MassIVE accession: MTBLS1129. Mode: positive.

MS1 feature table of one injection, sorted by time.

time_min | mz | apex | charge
2.37 | 297.170 | 6.4e3 | -
2.38 | 607.625 | 1.7e4 | 3
2.38 | 577.259 | 8.2e3 | -
2.38 | 548.275 | 6.5e3 | 2
2.38 | 367.658 | 5.6e3 | 2
2.38 | 718.040 | 2.6e4 | 3
2.38 | 114.091 | 1.0e4 | -
2.38 | 313.187 | 9.5e3 | -
2.38 | 548.523 | 8.0e3 | -
2.38 | 177.954 | 6.7e3 | -
2.38 | 376.172 | 6.1e3 | -
2.39 | 682.039 | 4.0e4 | 3
2.39 | 350.599 | 1.8e4 | 2
2.39 | 521.523 | 1.1e4 | -
2.39 | 444.235 | 1.1e4 | 2
2.39 | 521.270 | 9.9e3 | 2
2.39 | 375.129 | 9.8e3 | -
2.39 | 682.262 | 6.0e3 | -
2.39 | 548.770 | 5.5e3 | -
2.39 | 694.688 | 4.5e3 | 3
2.39 | 393.703 | 6.8e3 | -
2.39 | 272.936 | 6.5e3 | -
2.39 | 351.730 | 6.4e3 | 2
2.40 | 529.025 | 1.8e4 | -
2.40 | 529.270 | 1.1e4 | -
2.40 | 438.255 | 1.0e4 | 2
2.40 | 292.505 | 7.2e3 | 3
2.40 | 419.560 | 5.2e3 | 3
2.40 | 528.772 | 1.6e4 | 2
2.40 | 704.691 | 7.3e3 | 3
2.40 | 423.422 | 6.2e3 | -
2.40 | 437.261 | 6.0e3 | 2
2.40 | 573.302 | 5.9e3 | 2
2.40 | 515.251 | 5.5e3 | 1
2.40 | 236.070 | 4.9e3 | -
2.41 | 542.764 | 5.9e3 | -
2.41 | 321.624 | 1.1e4 | 2
2.41 | 545.301 | 6.2e3 | -
2.42 | 329.694 | 3.7e4 | 2
2.42 | 261.143 | 2.6e4 | -
2.42 | 604.293 | 8.7e3 | -
2.42 | 348.666 | 7.6e3 | -
2.42 | 658.374 | 7.2e3 | -
2.42 | 435.883 | 5.0e3 | -
2.42 | 442.558 | 1.5e4 | 3
2.43 | 718.304 | 6.7e3 | -
2.43 | 378.630 | 6.3e3 | -
2.43 | 373.215 | 4.8e3 | -
2.43 | 389.201 | 3.3e4 | -
2.43 | 160.074 | 1.8e4 | -
2.43 | 487.259 | 1.7e4 | 2
2.43 | 505.277 | 1.1e4 | 3
2.43 | 487.757 | 9.9e3 | -
2.43 | 178.086 | 8.6e3 | -
2.44 | 283.175 | 2.1e4 | -
2.44 | 446.224 | 1.6e4 | -
2.44 | 422.756 | 1.6e4 | 2
2.44 | 654.309 | 6.4e3 | 2
2.44 | 272.933 | 6.4e3 | -
2.44 | 686.317 | 2.9e4 | 1
2.44 | 362.637 | 1.7e4 | 2
2.44 | 242.588 | 5.7e3 | -
2.44 | 257.975 | 5.3e3 | -
2.44 | 236.999 | 4.7e3 | -
2.45 | 155.154 | 4.0e4 | 1
2.45 | 316.210 | 5.2e3 | -
2.46 | 458.224 | 2.0e4 | 2
2.46 | 387.532 | 8.1e3 | 3
2.46 | 126.990 | 4.8e3 | -
2.46 | 347.485 | 2.9e4 | 3
2.46 | 520.718 | 1.1e4 | -
2.46 | 468.905 | 8.4e3 | 3
2.46 | 328.701 | 5.9e3 | 2
2.46 | 512.732 | 5.7e3 | 1
2.46 | 231.907 | 5.1e3 | -
2.46 | 360.133 | 4.8e3 | 3
2.46 | 403.216 | 4.5e3 | -
2.47 | 347.481 | 2.2e4 | 3
2.47 | 437.733 | 1.9e4 | 2
2.47 | 506.522 | 6.9e3 | 2
2.47 | 506.267 | 6.4e3 | 2
2.47 | 602.315 | 5.0e3 | -
2.47 | 319.133 | 4.9e3 | -
2.48 | 313.109 | 2.0e4 | 2
2.48 | 461.248 | 8.7e3 | 3
2.48 | 675.345 | 7.8e3 | 3
2.48 | 516.246 | 6.5e3 | -
2.48 | 516.497 | 5.8e3 | -
2.48 | 691.365 | 4.7e3 | 2
2.48 | 587.267 | 1.8e4 | 1
2.48 | 364.220 | 1.7e4 | 2
2.48 | 301.118 | 5.9e3 | -
2.48 | 332.085 | 4.5e3 | -
2.49 | 425.875 | 1.1e4 | 3
2.49 | 342.149 | 7.0e3 | 3
2.49 | 638.310 | 5.6e3 | 2
2.49 | 529.941 | 5.3e3 | 3
2.49 | 493.743 | 2.3e4 | 2
2.49 | 128.019 | 1.4e4 | -
2.49 | 407.151 | 1.2e4 | 2
2.49 | 775.341 | 7.7e3 | -
2.49 | 481.243 | 5.5e3 | -
2.50 | 760.885 | 3.2e4 | 2
2.50 | 779.855 | 1.6e4 | 2
2.50 | 520.906 | 1.6e4 | -
2.50 | 174.022 | 1.5e4 | -
2.50 | 514.917 | 7.6e3 | 3
2.50 | 515.597 | 7.3e3 | 3
2.50 | 507.592 | 6.2e3 | 3
2.50 | 399.921 | 5.8e3 | 2
2.50 | 545.797 | 4.6e3 | -
2.50 | 511.904 | 1.3e4 | 3
2.50 | 771.874 | 1.0e4 | 2
2.50 | 532.892 | 9.0e3 | 3
2.50 | 222.150 | 6.8e3 | -
2.51 | 378.641 | 3.6e4 | 2
2.51 | 718.325 | 3.5e4 | 1
2.51 | 397.613 | 5.3e3 | -
2.51 | 370.651 | 5.2e3 | -
2.51 | 639.672 | 4.7e3 | -
2.51 | 255.942 | 1.2e4 | -
2.51 | 279.092 | 8.2e3 | -
2.51 | 358.218 | 4.9e3 | -
2.52 | 316.055 | 2.4e4 | -
2.52 | 198.940 | 1.8e4 | -
2.52 | 429.253 | 1.4e4 | -
2.52 | 188.919 | 1.3e4 | -
2.52 | 318.878 | 1.2e4 | -
2.52 | 231.908 | 1.0e4 | -
2.52 | 273.955 | 8.6e3 | -
2.52 | 280.094 | 7.1e3 | -
2.52 | 120.079 | 6.8e3 | -
2.52 | 167.013 | 1.6e4 | -
2.52 | 649.343 | 1.2e4 | -
2.52 | 585.373 | 1.1e4 | 1
2.52 | 496.999 | 1.0e4 | -
2.52 | 597.305 | 1.0e4 | 3
2.52 | 496.753 | 8.9e3 | 2
2.52 | 661.996 | 8.1e3 | 3
2.52 | 973.509 | 7.8e3 | 2
2.52 | 650.016 | 7.7e3 | -
2.52 | 272.936 | 6.8e3 | -
2.52 | 758.430 | 5.9e3 | 1
2.53 | 498.247 | 6.9e3 | 1
2.53 | 118.065 | 5.4e3 | -
2.53 | 510.583 | 4.0e4 | 3
2.53 | 400.135 | 1.7e4 | 2
2.53 | 146.060 | 1.2e4 | -
2.53 | 523.233 | 6.3e3 | 3
2.53 | 392.681 | 5.9e3 | -
2.53 | 765.371 | 5.7e3 | 2
2.53 | 295.130 | 5.2e3 | -
2.53 | 511.589 | 5.1e3 | -
2.54 | 761.310 | 1.6e4 | -
2.54 | 360.189 | 1.1e4 | 2
2.54 | 396.876 | 2.8e4 | -
2.54 | 551.281 | 2.8e4 | 2
2.54 | 380.507 | 7.2e3 | 3
2.54 | 594.803 | 7.2e3 | 2
2.54 | 572.904 | 5.6e3 | -
2.54 | 555.263 | 5.0e3 | -
2.55 | 560.256 | 1.9e4 | 3
2.55 | 820.901 | 1.5e4 | 2
2.55 | 273.955 | 6.0e3 | -
2.55 | 130.158 | 5.4e3 | -
2.55 | 831.890 | 4.8e3 | 2
2.56 | 327.202 | 2.9e4 | -
2.56 | 374.207 | 1.8e4 | 2
2.56 | 344.227 | 1.7e4 | -
2.56 | 510.790 | 8.0e3 | 1
2.56 | 839.873 | 5.8e3 | 2
2.56 | 481.224 | 1.4e4 | 2
2.56 | 365.155 | 4.6e3 | -
2.57 | 255.945 | 1.3e4 | -
2.57 | 372.220 | 5.1e3 | 2
2.57 | 154.990 | 4.8e3 | -
2.57 | 548.266 | 4.7e3 | -
2.57 | 610.803 | 4.5e3 | 2
2.58 | 358.197 | 2.5e4 | -
2.58 | 617.783 | 5.6e3 | -
2.59 | 403.195 | 3.1e4 | 1
2.59 | 345.686 | 5.3e3 | -
2.59 | 573.793 | 5.6e3 | 2
2.60 | 612.305 | 6.9e3 | 1
2.60 | 363.163 | 4.8e3 | -
2.60 | 709.937 | 3.9e4 | -
2.60 | 710.221 | 2.7e4 | -
2.60 | 317.141 | 2.0e4 | 3
2.60 | 475.208 | 1.4e4 | 2
2.60 | 621.321 | 1.1e4 | -
2.60 | 660.774 | 9.0e3 | -
2.60 | 660.628 | 8.3e3 | -
2.60 | 567.273 | 7.9e3 | 1
2.60 | 583.235 | 7.5e3 | -
2.60 | 670.930 | 6.8e3 | -
2.60 | 770.566 | 6.3e3 | 3
2.60 | 993.708 | 6.1e3 | -
2.60 | 678.926 | 6.1e3 | -
2.60 | 628.316 | 5.8e3 | 1
2.60 | 679.354 | 5.4e3 | -
